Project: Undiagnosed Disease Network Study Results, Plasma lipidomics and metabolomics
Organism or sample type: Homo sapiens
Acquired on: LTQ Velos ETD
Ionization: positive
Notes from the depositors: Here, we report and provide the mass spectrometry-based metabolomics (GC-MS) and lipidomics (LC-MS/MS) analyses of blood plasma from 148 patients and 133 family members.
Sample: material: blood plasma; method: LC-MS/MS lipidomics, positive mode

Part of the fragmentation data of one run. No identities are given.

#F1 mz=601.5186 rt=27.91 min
601.5243|100,
319.2725|45,
339.2982|36,
265.2630|30,
345.3001|27,
263.2332|26,
545.5202|26,
527.4890|23,
337.2647|19,
317.2741|15,
313.2896|13,
245.2334|12,
509.4744|10,
583.5259|9,
341.2825|9,
247.2749|8,
135.1438|8,
321.2815|8,
289.2956|8,
149.0889|7,
163.1169|7,
271.2350|6,
161.1409|6,
175.1177|6,
261.1923|6,
177.1413|5,
147.0724|5,
133.0633|4,
159.0906|4,
189.1283|4,
544.6960|4,
173.1069|4,
361.2757|4,
243.2131|4,
301.2977|4,
145.0932|4

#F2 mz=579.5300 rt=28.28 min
265.3307|100,
266.3252|99,
239.2855|82,
267.3023|32,
314.3497|29,
313.3312|25,
247.2855|24,
248.3113|22,
504.5876|21,
322.3812|19,
137.1756|16,
135.1812|16,
321.3408|15,
123.1529|13,
165.1963|11,
136.1741|7,
125.1678|6,
163.1407|6,
522.5537|5,
166.2081|5,
222.2744|5,
139.1510|5,
323.3261|5

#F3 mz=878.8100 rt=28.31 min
579.5991|100,
578.6276|87,
577.6096|54,
605.6069|52,
604.6375|46,
580.6082|40,
581.6017|37,
861.9137|27,
576.5895|25,
603.6087|14,
575.6122|8

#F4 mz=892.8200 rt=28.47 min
593.5854|100,
592.5910|93,
605.6081|41,
604.6133|41,
591.6135|37,
875.9062|29,
578.6079|12,
603.5988|11,
618.6458|11,
590.6042|10,
579.6176|9,
875.1023|9,
609.5807|8,
619.6412|8,
611.6812|6,
607.6430|6,
606.6827|5,
595.6528|5,
594.6361|5,
610.6234|5,
577.6075|4,
589.6487|4,
617.5995|4

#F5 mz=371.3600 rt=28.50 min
244.2567|100,
260.2954|65,
258.2802|58,
288.2878|51,
274.3004|49,
243.2651|47,
216.2213|45,
259.3008|32,
161.2109|32,
230.2354|32,
204.2301|31,
147.1753|31,
234.2677|30,
135.1399|28,
314.3436|27,
215.2031|27,
149.1611|27,
176.2165|26,
162.1884|26,
190.2079|26,
189.2296|26,
175.2052|26,
257.2864|25,
203.2188|25,
248.2970|22,
148.1406|22,
220.2612|22,
202.2217|20,
229.2217|20,
233.2799|18,
136.1677|18,
206.2402|18,
219.2479|18,
273.2933|17,
246.2619|17,
205.2295|17

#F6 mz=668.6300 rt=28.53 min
370.4131|100,
371.3683|68,
311.2757|48,
369.3310|47,
283.2164|32,
650.6942|27,
651.5861|7

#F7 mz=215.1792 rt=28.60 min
133.0857|100,
159.1467|99,
187.1385|79,
173.1503|72,
119.1008|58,
145.0686|49,
121.0996|35,
135.1130|33,
105.1335|29,
131.0881|22,
81.0721|18,
147.0753|16,
197.0856|9

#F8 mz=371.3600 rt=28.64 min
244.2186|100,
260.3004|69,
258.2735|55,
288.3243|49,
259.2685|49,
274.3158|48,
162.1480|46,
245.2298|43,
234.2551|40,
161.1395|39,
204.1987|39,
147.1330|39,
243.2528|39,
135.1528|38,
216.1919|37,
190.1823|35,
230.1959|34,
148.1567|34,
149.1474|33,
136.1771|33,
176.1750|30,
261.3097|29,
289.3231|28,
220.2325|26,
257.2599|26,
150.1464|26,
215.2102|26,
189.2032|25,
217.1796|25,
314.3508|24,
175.1770|24,
202.1775|21,
248.2883|21,
205.2225|20,
218.2408|20,
219.2473|20

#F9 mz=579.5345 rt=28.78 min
239.2428|100,
267.2617|72,
266.2751|30,
265.2638|30,
137.1348|19,
123.1180|16,
249.2690|14,
151.1484|13,
165.1810|12,
240.2680|11,
221.2083|11,
314.2694|9,
313.2936|7,
504.4256|7,
125.0017|7,
248.2693|6,
322.2869|6,
323.3154|5,
179.1718|5

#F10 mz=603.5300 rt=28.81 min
265.2448|100,
339.3098|27,
247.2585|21,
529.5076|17,
321.3105|17,
135.1146|10,
149.0988|8,
319.2507|8,
263.2709|5,
547.5244|5,
163.1215|5,
165.1584|4,
151.1129|4

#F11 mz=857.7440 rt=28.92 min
165.0914|100,
579.5359|42,
441.3742|42,
179.1072|40,
601.5184|37,
551.5054|29,
175.0759|27,
573.4869|24,
442.3772|20,
177.0915|15,
151.0758|14,
443.3898|13,
580.5403|13,
166.0949|12,
602.5220|11,
591.4421|9,
189.0917|9,
205.1229|7,
552.5093|7,
219.1385|7,
191.1071|7,
574.4897|6,
444.3922|6,
180.1104|5,
592.4467|5,
95.0856|5,
239.2381|5,
109.1013|5,
217.1229|5,
203.1073|4,
325.1444|4

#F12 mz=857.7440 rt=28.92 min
441.3994|100,
591.4418|81,
601.5333|62,
573.5067|40,
443.3610|18,
593.4401|10,
579.5485|10,
551.5213|5,
429.3785|4

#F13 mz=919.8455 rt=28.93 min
620.6538|100,
619.6920|56,
604.6254|36,
632.6627|29,
902.9514|27,
592.6378|27,
603.6476|22,
591.6522|20,
631.6987|14,
902.0065|10,
618.7491|9,
606.6971|8,
605.6306|6,
861.8115|6,
578.6721|6,
859.7655|6,
617.7399|5,
646.7363|5

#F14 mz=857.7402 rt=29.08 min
165.0914|100,
441.3741|44,
179.1072|41,
175.0759|28,
177.0915|14,
151.0758|12,
443.3894|11,
189.0915|7,
591.4424|7,
205.1229|6,
219.1387|5,
191.1071|5,
217.1229|5,
579.5364|4

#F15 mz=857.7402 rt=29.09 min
441.3630|100,
591.4214|64,
443.3938|20,
593.4695|16,
601.5204|15,
573.4726|9,
577.4342|8,
579.4805|6,
839.8161|5,
179.0692|5

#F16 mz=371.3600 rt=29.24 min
244.2419|100,
258.2630|64,
260.2590|63,
274.2859|54,
288.2829|52,
243.2563|49,
216.1955|46,
230.2127|38,
204.2114|36,
259.2853|35,
147.1555|34,
234.2753|34,
162.1625|33,
176.1926|32,
215.2177|32,
257.2705|31,
149.1605|29,
190.1969|29,
135.1196|28,
314.3310|28,
175.2116|28,
148.1653|27,
189.2189|26,
203.2422|25,
248.2738|25,
371.3642|23,
205.2183|22,
202.2206|21,
229.2458|21,
206.2295|21,
286.3145|21,
220.2400|21,
218.2464|21,
136.1799|20,
273.2832|19,
163.1800|19

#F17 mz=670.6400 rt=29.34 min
652.6195|100,
370.4495|38,
653.6044|30,
311.3855|30,
397.4043|20,
371.4577|19,
312.2890|18,
303.2025|16,
284.3433|15,
610.4421|11,
635.5357|10,
634.7617|10,
285.3307|9,
583.4049|9,
483.3385|8,
611.3891|8,
369.3940|8,
425.4297|8,
612.4006|7,
501.4174|7,
532.5358|6,
625.5131|6,
555.4194|6,
297.2091|6,
509.2977|5,
454.4465|5,
571.6080|5,
627.2864|5,
523.4593|5,
383.2535|4,
551.6337|4,
385.1103|4,
596.7360|4,
315.2352|4

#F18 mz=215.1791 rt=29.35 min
159.0769|100,
187.1973|82,
173.1561|60,
145.1467|59,
119.0901|56,
135.0705|30,
104.9987|27,
121.1400|25,
81.0934|19,
147.0683|15,
109.0627|12,
131.1266|12,
197.2070|7,
93.1102|6

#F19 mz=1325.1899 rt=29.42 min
674.7089|100,
673.6749|76,
728.7757|46,
783.9540|28,
1307.8926|27,
1313.2108|27,
1043.0209|26,
1207.3635|24,
955.3782|22,
1271.0032|20,
801.7794|20,
864.4949|20,
1281.0776|18,
1266.8824|18,
959.9476|18,
991.1324|18,
586.1617|17,
843.6932|17,
1169.3103|17,
785.6691|14,
1192.6403|14,
1264.2114|12,
1063.1234|12,
930.0331|11,
1240.7993|10,
1177.8969|10,
1248.5377|9,
1081.0648|9,
1295.0963|9,
958.8254|8,
1302.5416|7

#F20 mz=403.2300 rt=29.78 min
283.2823|100,
284.2264|24,
329.0827|19,
385.2908|8

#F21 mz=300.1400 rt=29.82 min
283.2575|100,
282.2444|84,
199.0703|47,
200.0858|30,
240.1403|29,
254.2401|16,
258.3103|13,
281.2078|9,
244.1310|8,
256.1708|7,
224.1994|6,
265.1497|5,
215.1698|5,
226.1686|5,
241.0826|5,
255.2094|5,
257.2227|5,
276.9880|5,
211.1625|4

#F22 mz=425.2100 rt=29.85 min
365.2266|100,
407.3131|49,
408.3423|19,
295.1699|14,
406.4599|14,
337.1097|12,
367.1813|11,
389.3225|8,
351.2694|8,
379.2582|7,
383.2131|7,
123.1315|7,
343.2246|7,
281.2167|6,
267.1380|6,
309.2293|5,
209.0975|5,
239.2311|5,
366.2176|5,
193.0560|5,
251.2058|5,
325.3519|5,
237.1411|5,
381.2398|4

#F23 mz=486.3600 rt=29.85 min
283.2646|100,
211.2006|64,
311.3009|63,
281.1374|62,
105.0270|62,
106.1028|59,
294.1308|59,
390.3283|57,
300.7981|54

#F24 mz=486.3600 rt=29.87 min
399.2945|100,
469.3237|53,
468.3484|46,
426.1034|23,
401.1790|13,
428.2190|13,
451.3114|12,
423.2886|9,
450.1909|8,
398.3539|7,
442.2520|7,
427.3893|5,
343.1841|5,
444.3399|5,
428.9723|4,
424.2995|4

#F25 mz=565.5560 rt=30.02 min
309.2897|100,
281.2464|73,
548.3036|64,
547.3985|44,
253.1577|40,
291.2582|38,
297.2137|35,
155.1212|32,
183.1955|31,
169.1218|31,
225.2128|26,
141.1778|26,
127.0666|26,
239.2320|22,
113.0730|20,
325.3537|18,
507.2728|17,
263.2397|17,
505.3564|16,
197.1877|16,
137.0753|13,
211.1774|12,
427.3292|11,
267.1855|10,
477.3760|10,
435.2974|9,
123.0465|9,
529.2209|9,
290.2662|8,
165.2153|8,
327.3430|8,
530.2138|7,
282.3078|7,
257.3141|7,
221.2598|7,
285.2735|6

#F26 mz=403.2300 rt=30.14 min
283.2639|100,
284.2673|23,
384.2295|5

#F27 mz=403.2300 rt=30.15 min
283.2601|100,
329.1314|23,
284.2501|23,
385.2746|10

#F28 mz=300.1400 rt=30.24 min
283.1381|100,
282.1655|83,
199.1068|54,
200.0558|42,
240.2426|17,
254.2631|13,
264.2143|10,
256.2146|9,
241.2219|8,
225.2562|8,
258.2312|7,
243.1861|7,
281.2781|6,
272.2629|6,
242.0673|6,
257.2910|5,
265.2970|5,
226.1858|5,
212.0537|5,
214.0818|5,
123.0915|5,
277.1891|4,
223.1914|4,
244.0762|4,
186.0703|4

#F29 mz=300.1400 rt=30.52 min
283.1317|100,
282.1870|73,
199.0907|47,
200.0673|34,
240.1704|28,
254.2101|17,
256.1739|9,
258.1808|8,
264.2418|8,
259.0344|8,
243.2260|7,
265.2002|7,
241.1943|7,
272.2907|7,
196.2280|6,
281.1726|5,
242.1303|4,
211.1232|4,
273.2722|4

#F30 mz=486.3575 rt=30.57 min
283.2635|100,
329.1720|76,
181.0848|74,
249.9475|68,
281.1406|68,
112.9764|64,
223.0974|62,
326.9419|61,
191.1314|61,
98.8682|59,
204.0148|57,
199.0538|52,
107.8854|51,
134.9644|50

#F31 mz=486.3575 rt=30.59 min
399.2392|100,
486.3599|77,
469.2486|58,
468.3960|45,
400.9355|16,
451.2456|14,
426.1136|14,
428.1859|9,
477.4727|9,
467.4084|8,
442.2043|6,
441.3582|6,
398.3719|5,
343.1273|5,
367.4186|5,
425.3012|4,
396.0289|4,
329.1629|4

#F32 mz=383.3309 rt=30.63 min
365.3567|100,
323.2690|35,
327.1904|29,
253.1148|22,
295.1863|21,
247.2586|18,
301.3320|14,
157.1839|13,
347.2509|13,
325.2319|12,
251.1224|11,
239.2347|10,
311.2831|10,
366.2975|10,
281.2834|10,
137.1436|9,
211.1488|8,
309.3117|8,
337.3855|8,
271.2196|8,
341.2496|7,
364.3481|7,
269.2153|7,
209.1162|7,
225.2527|7,
267.2217|7,
179.1534|7,
283.2116|7,
339.2259|7,
183.1546|6,
237.2067|5,
193.2490|5,
213.1754|5,
195.1014|5,
257.2906|5,
305.3067|5

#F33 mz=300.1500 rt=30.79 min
283.1464|100,
282.2101|89,
199.0872|59,
200.0461|36,
240.1635|34,
257.9230|23,
254.2658|21,
264.1234|15,
281.2503|14,
259.0575|14,
272.2619|14,
241.1290|12,
265.0198|12,
242.0996|10,
225.1674|9,
169.1520|9,
268.0132|9,
255.1922|7,
244.1385|7,
271.3087|6,
256.1534|6,
247.2849|6,
194.2298|6,
128.0607|6,
223.2415|5,
183.1972|5,
212.0722|5,
170.1411|5,
226.1409|5,
285.1981|4

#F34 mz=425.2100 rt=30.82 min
365.2281|100,
407.3176|50,
408.2797|20,
367.1900|16,
406.3512|16,
295.1515|11,
337.1926|7,
181.1297|7,
343.2586|7,
281.2034|6,
365.9944|6,
383.2000|6,
311.2109|6,
369.1964|6,
123.0202|6,
237.2190|5,
239.1910|5,
325.2152|5,
263.0258|5,
265.1717|5,
388.8165|5,
209.2029|5,
389.4614|5,
313.3310|5,
293.2715|4,
251.2202|4,
379.3631|4,
207.2110|4,
309.2734|4

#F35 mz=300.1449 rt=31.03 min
283.1132|100,
282.1464|69,
199.0925|49,
200.0410|39,
240.2335|26,
254.2578|19,
264.0855|10,
265.2394|9,
258.0968|9,
281.1894|9,
243.1603|8,
255.2342|7,
272.2908|7,
237.2169|7,
256.2534|6,
225.0982|6,
238.2557|6,
257.2879|6,
178.1184|6,
169.0661|6,
242.2169|5,
239.1200|5,
283.7670|5,
218.1420|5,
276.9999|5,
258.7748|5,
123.1228|5,
208.1768|5,
241.1825|4,
168.0620|4

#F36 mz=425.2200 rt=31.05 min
365.1830|100,
407.3119|48,
408.3763|18,
367.1866|15,
295.0690|11,
406.3636|9,
337.2237|8,
383.1777|7,
123.0965|7,
389.3961|6,
239.1787|6,
325.1921|6,
379.2781|6,
281.1453|6,
351.3090|5,
309.1646|5,
366.3276|5,
323.2180|5,
311.2435|5,
381.1599|5,
209.1308|4,
267.2241|4,
307.2706|4,
181.1470|4,
293.2491|4,
237.2123|4,
369.2605|4,
343.2493|4,
253.1318|4,
251.1240|4

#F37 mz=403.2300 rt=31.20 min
283.2821|100,
329.1205|32,
284.2635|25,
385.2932|14,
384.2716|5

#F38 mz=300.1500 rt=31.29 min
283.1466|100,
282.1912|76,
300.1475|48,
199.1525|46,
200.0969|29,
240.1174|20,
254.3129|15,
258.2024|13,
241.1554|8,
237.2899|6,
143.1255|6,
264.2538|6,
212.2267|6,
244.1327|6,
259.0410|5,
242.0604|5

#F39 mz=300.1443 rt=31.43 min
283.1783|100,
282.2633|80,
199.1043|61,
200.1616|36,
240.2608|33,
254.2350|22,
259.1263|11,
265.2517|10,
258.2713|9,
226.2612|8,
212.2164|8,
264.1904|8,
242.0898|8,
243.2274|8,
268.2359|6,
244.2250|6,
256.1161|6,
241.1161|6,
225.1365|6,
196.1829|5,
211.2344|5,
168.0706|4,
181.1292|4,
171.1559|4,
95.0703|4,
271.1475|4

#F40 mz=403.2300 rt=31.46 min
283.2836|100,
329.1088|29,
284.2516|25,
385.2464|14,
343.0121|5,
384.2893|5
